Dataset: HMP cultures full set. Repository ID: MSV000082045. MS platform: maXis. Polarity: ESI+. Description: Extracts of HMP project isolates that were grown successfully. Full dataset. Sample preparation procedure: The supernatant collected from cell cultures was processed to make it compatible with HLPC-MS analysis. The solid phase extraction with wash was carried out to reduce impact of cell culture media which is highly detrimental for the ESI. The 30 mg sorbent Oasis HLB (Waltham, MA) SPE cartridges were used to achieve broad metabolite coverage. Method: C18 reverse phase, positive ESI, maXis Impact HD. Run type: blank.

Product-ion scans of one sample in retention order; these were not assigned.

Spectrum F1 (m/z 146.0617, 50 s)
118.067(1.00) 146.062(0.97) 91.056(0.18) 117.058(0.12) 119.070(0.08) 144.077(0.02)

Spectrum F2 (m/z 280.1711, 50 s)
86.098(1.00) 244.170(0.76) 169.136(0.20) 84.083(0.14) 130.067(0.13) 175.091(0.11) 147.115(0.11) 217.144(0.10) 245.172(0.10) 141.104(0.09)

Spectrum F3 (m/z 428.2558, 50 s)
244.132(1.00) 188.073(0.23) 245.135(0.11) 205.100(0.10) 147.078(0.10) 146.061(0.06) 157.136(0.05) 130.051(0.04) 86.097(0.03) 185.132(0.03)

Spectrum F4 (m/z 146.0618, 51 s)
146.062(1.00) 118.067(0.67) 117.057(0.12) 91.056(0.09) 119.068(0.04) 144.079(0.02) 86.095(0.01)

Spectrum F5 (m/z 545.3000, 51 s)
215.142(1.00) 331.166(0.59) 230.117(0.48) 316.190(0.48) 527.288(0.24) 119.083(0.16) 216.145(0.12) 545.300(0.11) 298.180(0.11) 332.168(0.09)

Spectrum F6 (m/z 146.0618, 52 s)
146.062(1.00) 118.066(0.85) 117.057(0.10) 91.055(0.06) 119.069(0.04) 133.092(0.02)

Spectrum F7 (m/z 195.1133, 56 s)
195.114(1.00) 120.082(0.07) 172.069(0.07) 154.077(0.07) 184.070(0.06) 112.088(0.05) 169.133(0.05) 175.119(0.05) 98.060(0.04) 163.065(0.04)

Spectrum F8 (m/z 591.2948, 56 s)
591.294(1.00) 332.147(0.41) 223.157(0.20) 110.072(0.18) 251.149(0.15) 178.135(0.13) 187.108(0.12) 129.102(0.10) 333.148(0.08) 474.250(0.08)

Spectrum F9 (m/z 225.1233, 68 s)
86.096(1.00) 197.128(0.88) 225.125(0.57) 84.044(0.41) 134.095(0.22) 161.107(0.21) 198.130(0.18) 84.084(0.09) 121.082(0.08) 141.102(0.08)

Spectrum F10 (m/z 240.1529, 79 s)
86.096(1.00) 156.077(0.86) 110.071(0.39) 235.120(0.22) 199.180(0.18) 87.099(0.07) 166.060(0.05) 183.150(0.05) 211.145(0.04) 207.124(0.03)

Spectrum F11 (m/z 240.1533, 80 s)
86.096(1.00) 156.077(0.86) 110.071(0.34) 235.119(0.21) 199.181(0.17) 157.078(0.06) 87.100(0.06) 183.150(0.05) 211.148(0.04) 129.103(0.04)

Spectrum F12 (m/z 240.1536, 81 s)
86.096(1.00) 156.077(0.79) 110.071(0.51) 235.119(0.20) 199.182(0.14) 87.101(0.08) 211.147(0.05) 166.061(0.04) 236.120(0.04) 207.125(0.04)

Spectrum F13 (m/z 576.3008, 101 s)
314.172(1.00) 576.299(0.56) 217.119(0.33) 110.071(0.31) 419.719(0.31) 266.124(0.28) 155.093(0.21) 235.119(0.19) 315.171(0.18) 468.246(0.17)

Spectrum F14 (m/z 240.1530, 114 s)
86.097(1.00) 229.151(0.31) 110.072(0.27) 217.148(0.22) 235.120(0.21) 223.147(0.12) 83.059(0.11) 129.107(0.10) 201.067(0.09) 147.104(0.08)

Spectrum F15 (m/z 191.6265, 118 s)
110.071(1.00) 86.097(0.60) 178.124(0.05) 156.079(0.05) 166.058(0.05) 93.045(0.04) 111.071(0.04) 177.039(0.03) 123.092(0.03) 94.045(0.03)

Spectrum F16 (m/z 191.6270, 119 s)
110.071(1.00) 86.097(0.71) 111.072(0.13) 166.057(0.12) 138.065(0.10) 132.106(0.05) 93.044(0.05) 156.078(0.04) 177.062(0.04) 169.117(0.03)

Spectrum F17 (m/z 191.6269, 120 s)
110.071(1.00) 86.096(0.96) 138.065(0.14) 178.134(0.12) 166.060(0.10) 87.095(0.07) 156.074(0.07) 93.046(0.07) 111.076(0.06) 132.103(0.05)

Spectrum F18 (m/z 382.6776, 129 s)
244.161(1.00) 167.078(0.43) 110.069(0.34) 195.072(0.31) 341.674(0.31) 196.056(0.30) 259.069(0.29) 363.169(0.24) 84.042(0.23) 217.125(0.22)

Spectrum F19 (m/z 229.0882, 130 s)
181.087(1.00) 125.064(0.11) 229.088(0.10) 182.091(0.09) 153.094(0.02)

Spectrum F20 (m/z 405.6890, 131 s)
136.068(1.00) 244.115(0.42) 129.095(0.16) 120.074(0.13) 181.087(0.12) 147.068(0.12) 119.043(0.11) 147.037(0.11) 91.049(0.11) 84.076(0.08)

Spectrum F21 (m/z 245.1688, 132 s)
86.090(1.00) 129.093(0.28) 84.075(0.21) 120.073(0.16) 245.169(0.13) 87.092(0.07) 132.093(0.07) 84.038(0.07) 130.040(0.05) 130.078(0.05)

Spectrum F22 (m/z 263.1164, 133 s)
120.070(1.00) 116.060(0.70) 263.116(0.23) 121.074(0.07) 103.044(0.06) 84.073(0.06) 86.089(0.06) 129.090(0.04) 117.064(0.04) 110.062(0.03)

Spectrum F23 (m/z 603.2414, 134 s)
603.241(1.00) 244.100(0.65) 147.059(0.17) 407.144(0.11) 197.105(0.10) 136.059(0.10) 169.113(0.09) 233.101(0.08) 245.103(0.07) 504.186(0.06)

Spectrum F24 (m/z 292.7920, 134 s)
120.067(1.00) 84.070(0.84) 129.086(0.70) 244.136(0.64) 147.095(0.32) 240.106(0.23) 104.040(0.20) 86.085(0.18) 130.071(0.17) 217.109(0.13)

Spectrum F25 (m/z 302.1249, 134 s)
86.086(1.00) 244.101(0.72) 129.087(0.67) 197.106(0.66) 136.060(0.62) 84.070(0.61) 130.035(0.50) 116.055(0.47) 233.100(0.40) 84.034(0.40)

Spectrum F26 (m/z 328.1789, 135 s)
229.124(1.00) 328.179(0.21) 197.102(0.13) 230.127(0.10) 169.111(0.09) 86.085(0.02)

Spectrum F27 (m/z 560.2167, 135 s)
217.089(1.00) 231.067(0.27) 203.075(0.23) 344.136(0.11) 218.092(0.11) 86.085(0.10) 330.158(0.07) 140.052(0.07) 185.068(0.04) 560.216(0.04)

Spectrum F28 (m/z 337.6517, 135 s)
116.055(1.00) 84.069(0.48) 136.057(0.40) 299.167(0.36) 129.085(0.27) 86.085(0.14) 110.056(0.13) 120.065(0.11) 181.109(0.11) 244.133(0.10)

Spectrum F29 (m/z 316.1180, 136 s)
272.094(1.00) 229.120(0.38) 188.066(0.23) 104.037(0.18) 200.121(0.16) 112.070(0.13) 183.097(0.12) 273.097(0.12) 213.055(0.10) 255.070(0.07)

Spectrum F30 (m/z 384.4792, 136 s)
215.107(1.00) 155.059(0.95) 127.067(0.81) 86.083(0.38) 110.054(0.37) 268.127(0.33) 272.119(0.33) 363.122(0.24) 240.135(0.21) 84.031(0.14)

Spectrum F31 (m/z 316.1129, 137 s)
272.090(1.00) 229.116(0.36) 129.080(0.34) 120.060(0.24) 84.030(0.23) 84.067(0.22) 86.083(0.22) 130.028(0.20) 200.117(0.20) 183.095(0.18)

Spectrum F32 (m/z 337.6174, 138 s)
244.085(1.00) 143.092(0.73) 147.049(0.23) 233.086(0.20) 171.082(0.16) 130.026(0.16) 261.076(0.16) 227.061(0.12) 136.051(0.11) 245.087(0.10)

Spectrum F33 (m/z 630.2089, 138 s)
630.209(1.00) 244.085(0.57) 129.079(0.17) 147.049(0.16) 245.087(0.08) 120.059(0.07) 391.127(0.07) 240.091(0.07) 130.026(0.06) 385.174(0.06)

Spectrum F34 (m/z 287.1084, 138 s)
116.049(1.00) 214.090(0.64) 86.081(0.31) 142.072(0.28) 120.059(0.26) 186.098(0.18) 112.066(0.14) 110.051(0.13) 127.063(0.12) 169.078(0.12)

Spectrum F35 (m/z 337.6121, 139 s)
244.081(1.00) 143.089(0.86) 147.047(0.25) 171.078(0.22) 233.083(0.21) 130.024(0.15) 159.060(0.15) 261.072(0.13) 136.048(0.12) 227.058(0.11)

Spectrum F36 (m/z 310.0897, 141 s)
244.105(1.00) 104.027(0.89) 120.051(0.28) 84.059(0.21) 217.080(0.20) 279.046(0.17) 129.069(0.17) 245.070(0.16) 147.077(0.13) 130.017(0.13)

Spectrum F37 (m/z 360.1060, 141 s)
229.099(1.00) 360.106(0.36) 104.027(0.22) 201.057(0.11) 230.101(0.10) 217.081(0.10) 229.044(0.10) 86.075(0.09) 200.090(0.08) 120.050(0.07)

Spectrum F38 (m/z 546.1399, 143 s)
376.082(1.00) 261.051(0.83) 233.064(0.50) 136.038(0.32) 377.084(0.21) 116.038(0.17) 268.091(0.14) 286.096(0.14) 143.079(0.13) 279.057(0.11)

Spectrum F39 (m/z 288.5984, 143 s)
110.040(1.00) 116.038(0.78) 251.080(0.48) 223.093(0.45) 86.072(0.26) 178.084(0.26) 252.083(0.06) 111.043(0.05) 224.095(0.04) 117.041(0.04)

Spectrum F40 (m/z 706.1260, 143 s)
428.094(1.00) 429.097(0.20) 706.125(0.19) 331.069(0.17) 226.056(0.13) 251.052(0.10) 216.038(0.07) 217.022(0.07) 234.043(0.05) 198.068(0.05)

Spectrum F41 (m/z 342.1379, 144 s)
229.087(1.00) 342.138(0.18) 211.082(0.11) 86.071(0.11) 230.090(0.09) 183.095(0.08)

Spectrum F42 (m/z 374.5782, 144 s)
244.094(1.00) 167.032(0.78) 233.028(0.41) 185.038(0.36) 217.070(0.20) 147.069(0.17) 116.036(0.15) 120.045(0.14) 104.022(0.13) 245.077(0.13)

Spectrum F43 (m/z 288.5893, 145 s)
110.037(1.00) 116.034(0.83) 251.072(0.58) 223.086(0.46) 86.069(0.29) 178.079(0.21) 252.075(0.08) 224.088(0.06) 111.040(0.05) 161.059(0.05)

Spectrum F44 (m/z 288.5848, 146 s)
110.035(1.00) 116.032(0.75) 251.068(0.48) 223.082(0.42) 86.068(0.28) 178.076(0.24) 252.071(0.06) 111.037(0.05) 224.085(0.04) 161.056(0.04)

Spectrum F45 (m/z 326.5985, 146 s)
244.050(1.00) 185.105(0.42) 86.068(0.34) 169.079(0.23) 147.028(0.22) 213.090(0.19) 197.064(0.17) 227.029(0.15) 310.112(0.15) 130.007(0.13)

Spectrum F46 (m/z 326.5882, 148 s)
244.042(1.00) 185.099(0.43) 86.065(0.42) 169.072(0.26) 147.023(0.22) 213.084(0.22) 116.029(0.20) 130.003(0.16) 197.058(0.15) 310.100(0.14)

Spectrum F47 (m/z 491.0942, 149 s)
229.065(1.00) 136.022(0.24) 230.068(0.11) 235.052(0.11) 263.036(0.08) 86.062(0.03) 120.033(0.03) 344.047(0.02)

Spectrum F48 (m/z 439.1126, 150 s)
326.075(1.00) 211.058(0.56) 229.062(0.53) 183.075(0.36) 439.113(0.29) 327.077(0.16) 86.061(0.16) 98.020(0.08) 126.003(0.07) 230.064(0.07)

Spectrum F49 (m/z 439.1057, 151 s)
326.069(1.00) 229.058(0.88) 211.055(0.77) 183.072(0.48) 439.107(0.37) 86.060(0.27) 327.072(0.18) 98.018(0.10) 126.001(0.10) 230.061(0.08)

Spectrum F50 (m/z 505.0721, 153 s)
229.051(1.00) 136.013(0.17) 230.053(0.12) 249.046(0.11) 86.057(0.05) 277.029(0.04)

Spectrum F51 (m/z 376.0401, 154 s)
229.043(1.00) 376.040(0.32) 120.022(0.29) 245.009(0.21) 217.028(0.20) 230.046(0.10) 86.054(0.05) 185.074(0.03) 246.014(0.03) 121.026(0.02)

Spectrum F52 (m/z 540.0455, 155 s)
215.034(1.00) 200.042(0.60) 86.054(0.23) 228.023(0.19) 155.042(0.14) 183.060(0.13) 216.037(0.11) 211.042(0.09) 308.047(0.09) 316.031(0.08)

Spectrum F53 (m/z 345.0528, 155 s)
110.017(1.00) 251.028(0.78) 229.043(0.56) 223.047(0.47) 116.014(0.40) 178.047(0.34) 86.054(0.27) 252.031(0.11) 165.981(0.10) 230.047(0.07)

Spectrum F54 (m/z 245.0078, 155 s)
245.008(1.00) 120.021(0.49) 153.998(0.33) 98.012(0.10) 217.026(0.07) 172.027(0.06) 152.989(0.04) 121.024(0.04) 155.001(0.03) 137.003(0.01)

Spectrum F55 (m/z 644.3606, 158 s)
229.158(1.00) 530.304(0.71) 344.186(0.50) 588.309(0.40) 155.083(0.26) 127.088(0.19) 531.307(0.18) 589.313(0.15) 227.106(0.14) 217.136(0.14)

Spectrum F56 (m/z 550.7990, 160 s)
230.116(1.00) 136.077(0.34) 155.083(0.22) 365.223(0.18) 235.147(0.17) 217.136(0.16) 337.228(0.13) 183.152(0.11) 213.090(0.11) 245.132(0.10)

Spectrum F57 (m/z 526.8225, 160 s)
229.158(1.00) 155.083(0.21) 127.088(0.20) 441.767(0.11) 230.160(0.10) 86.097(0.10) 120.083(0.10) 376.228(0.09) 425.216(0.07) 169.135(0.06)

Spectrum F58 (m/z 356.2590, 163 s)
243.173(1.00) 154.161(0.90) 356.259(0.67) 239.178(0.30) 86.098(0.18) 211.184(0.16) 98.097(0.15) 244.177(0.12) 197.167(0.06) 132.102(0.05)

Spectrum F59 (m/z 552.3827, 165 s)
229.158(1.00) 552.382(0.83) 324.233(0.32) 211.147(0.31) 183.151(0.28) 86.097(0.20) 230.161(0.14) 342.244(0.12) 439.293(0.10) 230.117(0.07)

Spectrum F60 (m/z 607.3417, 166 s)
230.117(1.00) 136.077(0.20) 213.163(0.13) 231.119(0.12) 155.083(0.11) 185.166(0.11) 217.136(0.11) 365.222(0.10) 213.090(0.10) 86.097(0.10)
